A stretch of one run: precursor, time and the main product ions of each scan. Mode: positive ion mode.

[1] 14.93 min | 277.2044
strong (>30%): 93.0697 79.0541 81.0682 67.0534 121.1028
medium (5-30%): 107.0849 135.1160 95.0852 69.0703 91.0543 149.1293 105.0701 147.1147 77.0374 117.0650 109.1001 122.1020 119.0872 80.0583 83.0844 82.0708 95.1179

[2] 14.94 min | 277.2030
strong (>30%): 93.0695 79.0550 107.0854 121.0999
medium (5-30%): 67.0539 95.0858 135.1202 105.0689 81.0685 133.1016 69.0674 91.0541 119.0849 77.0370 94.0735 143.0828 109.1053 95.0118 105.0458 122.1085 83.0891 147.1246

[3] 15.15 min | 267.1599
strong (>30%): 98.9842 95.0138
medium (5-30%): 85.0642
weak (<5%): 201.2191 83.0634 96.0154

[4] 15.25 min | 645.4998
strong (>30%): 305.2485
medium (5-30%): 306.2592 95.0848 165.1590 259.2375 109.1031 141.0908 81.0780
weak (<5%): 207.1297 137.1329 181.1208 249.1886 155.0965 307.2585 235.1729 203.1769 97.1065 339.2374 209.1514 191.1371 260.2441 223.1784

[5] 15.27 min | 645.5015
strong (>30%): 305.2480
medium (5-30%): 306.2494 287.2325 109.0997 141.0912 123.1176 95.0872 259.2426 269.2229 165.1642
weak (<5%): 195.1395 151.1492 135.1159 169.1224 167.1026 288.2422 203.1812 177.1661 209.1527 205.1703 307.2523 137.1340

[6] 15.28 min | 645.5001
strong (>30%): 305.2466
medium (5-30%): 306.2525 287.2353 141.0886 109.1018 123.1172 259.2415 165.1661 95.0854
weak (<5%): 151.1463 269.2231 137.1305 235.1705 209.1517 195.1356 169.1203 203.1790 288.2392 231.1753 111.1142 149.1365 181.1216

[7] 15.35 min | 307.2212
strong (>30%): 95.0859 109.1009 81.0691 107.0856 121.1007 123.1158
medium (5-30%): 93.0710 149.1318 135.1176 96.0894 67.0545 105.0715 69.0703 147.1192 83.0861 82.0747 119.0867 175.1480 133.1019 163.1456 110.1065 137.1329

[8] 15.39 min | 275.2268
strong (>30%): 107.0860 81.0696 93.0699 95.0849 109.1008 121.1011 135.1165 149.1323 119.0863 69.0707 105.0699 133.1023 67.0541 161.1302 79.0545 125.0963
medium (5-30%): 145.1001 91.0537 147.1158 123.1167 159.1168 175.1473

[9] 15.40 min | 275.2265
strong (>30%): 81.0697 107.0855 95.0858 93.0703 109.1017 149.1320 121.1003 133.1005 119.0854 105.0693 147.1168 135.1177 123.1163
medium (5-30%): 91.0551 145.1004 161.1332 69.0704 79.0539 83.0850 175.1490 125.0952 67.0547

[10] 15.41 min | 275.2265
strong (>30%): 81.0699 95.0854 107.0860 93.0715 121.1006 109.1013 149.1326 135.1166 105.0702 133.1011 119.0861 79.0538 123.1165 67.0549
medium (5-30%): 69.0695 159.1156 147.1177 125.0964 91.0549 175.1490 145.1005 161.1350

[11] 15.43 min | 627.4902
strong (>30%): 305.2475 306.2546
medium (5-30%): 287.2338 109.1023 95.0867 181.1171 271.2543 177.1233 259.2346 205.1542 83.0844 165.1601 139.1385 141.0908 221.1557 81.0695 288.2212 149.1296 195.1299 219.1783 123.1203 137.1287

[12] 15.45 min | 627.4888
strong (>30%): 305.2472
medium (5-30%): 306.2501 287.2339 109.1007 141.0913 95.0869 165.1675 123.1190 259.2407 149.1378 269.2327 203.1813 195.1357 137.1379 177.1246 169.1182 149.0956 153.0891 221.1555 225.1562 288.2419 163.1504

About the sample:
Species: Eremophila abietina
Acquired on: micrOTOF-Q II
Preparation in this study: Leaf material extracted (weight normalised), 50% acetonitrile extract, LC-MS/MS on micrOTOF-Q II, used for feature-based molecular networking.
Phylogenetic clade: h11
Setting: eremean
Material: leaf extract
Study: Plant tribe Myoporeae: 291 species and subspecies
